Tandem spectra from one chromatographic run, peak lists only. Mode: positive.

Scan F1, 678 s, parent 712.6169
mz 381.3960 intensity 32 | mz 421.3664 intensity 23 | mz 635.5616 intensity 28 | mz 649.6662 intensity 63 | mz 676.5732 intensity 100 | mz 677.5648 intensity 29 | mz 681.6372 intensity 65 | mz 694.6116 intensity 54 | mz 695.6093 intensity 51 | mz 712.6170 intensity 33

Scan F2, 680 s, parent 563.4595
mz 173.0790 intensity 9 | mz 276.2319 intensity 16 | mz 282.2778 intensity 12 | mz 318.2614 intensity 11 | mz 318.2802 intensity 17 | mz 360.3261 intensity 29 | mz 522.4359 intensity 12 | mz 546.2452 intensity 8 | mz 546.2708 intensity 24 | mz 563.4539 intensity 100

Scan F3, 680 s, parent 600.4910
mz 81.0671 intensity 9 | mz 95.0849 intensity 15 | mz 101.0583 intensity 5 | mz 117.0994 intensity 22 | mz 314.3012 intensity 18 | mz 409.3807 intensity 31 | mz 582.5297 intensity 56 | mz 582.5566 intensity 100 | mz 583.5516 intensity 50 | mz 600.4958 intensity 38

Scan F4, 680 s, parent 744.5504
mz 384.3269 intensity 17 | mz 386.3422 intensity 28 | mz 401.3496 intensity 11 | mz 403.3667 intensity 13 | mz 603.5322 intensity 12 | mz 663.5807 intensity 2 | mz 667.6082 intensity 100 | mz 685.6268 intensity 31 | mz 699.5860 intensity 2 | mz 744.5594 intensity 3

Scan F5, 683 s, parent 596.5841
mz 95.0855 intensity 3 | mz 109.1016 intensity 3 | mz 254.2884 intensity 3 | mz 266.2824 intensity 13 | mz 284.2940 intensity 10 | mz 298.3136 intensity 2 | mz 311.2610 intensity 2 | mz 407.3904 intensity 3 | mz 560.5327 intensity 5 | mz 578.5471 intensity 100

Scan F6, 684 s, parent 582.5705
mz 264.2639 intensity 2 | mz 266.2893 intensity 3 | mz 278.2816 intensity 19 | mz 296.3036 intensity 3 | mz 306.3132 intensity 7 | mz 307.2959 intensity 4 | mz 324.3216 intensity 7 | mz 342.3436 intensity 3 | mz 546.5153 intensity 12 | mz 564.5311 intensity 100

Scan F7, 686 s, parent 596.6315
mz 95.0881 intensity 5 | mz 151.1440 intensity 9 | mz 266.2782 intensity 5 | mz 281.2902 intensity 5 | mz 284.2912 intensity 21 | mz 550.5497 intensity 7 | mz 561.5855 intensity 16 | mz 564.5059 intensity 9 | mz 578.5458 intensity 100 | mz 579.5577 intensity 7

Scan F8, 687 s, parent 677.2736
mz 136.0617 intensity 12 | mz 150.0792 intensity 16 | mz 151.0749 intensity 8 | mz 395.1761 intensity 6 | mz 407.3642 intensity 6 | mz 580.5688 intensity 14 | mz 592.5288 intensity 12 | mz 641.5637 intensity 6 | mz 660.4362 intensity 11 | mz 677.2704 intensity 100

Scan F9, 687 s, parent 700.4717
mz 384.3226 intensity 40 | mz 401.3518 intensity 36 | mz 537.4766 intensity 12 | mz 615.4926 intensity 38 | mz 664.5893 intensity 32 | mz 664.6252 intensity 16 | mz 665.5631 intensity 21 | mz 665.5930 intensity 100 | mz 682.6182 intensity 10 | mz 683.6046 intensity 33

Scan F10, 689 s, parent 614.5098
mz 107.0491 intensity 9 | mz 149.1431 intensity 11 | mz 171.0999 intensity 23 | mz 227.1978 intensity 26 | mz 271.2397 intensity 32 | mz 278.2853 intensity 11 | mz 309.2830 intensity 30 | mz 332.2846 intensity 16 | mz 409.3822 intensity 100 | mz 596.5609 intensity 26

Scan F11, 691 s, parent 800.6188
mz 184.0722 intensity 27 | mz 339.2870 intensity 81 | mz 384.3246 intensity 30 | mz 401.3541 intensity 28 | mz 603.5311 intensity 49 | mz 621.5493 intensity 5 | mz 665.5923 intensity 100 | mz 683.6079 intensity 20 | mz 701.6136 intensity 59 | mz 800.6096 intensity 89

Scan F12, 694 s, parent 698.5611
mz 80.0513 intensity 5 | mz 332.2892 intensity 11 | mz 374.3435 intensity 23 | mz 399.3289 intensity 6 | mz 416.3882 intensity 63 | mz 619.5224 intensity 100 | mz 621.6108 intensity 6 | mz 662.6133 intensity 34 | mz 680.6119 intensity 34 | mz 698.5577 intensity 11

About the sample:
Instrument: TripleTOF 5600
Run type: pooled QC
Method: positive mode, TripleTOF 5600
Project: Nitrogen deposition soil samples
Tags: untargeted soil metabolomics
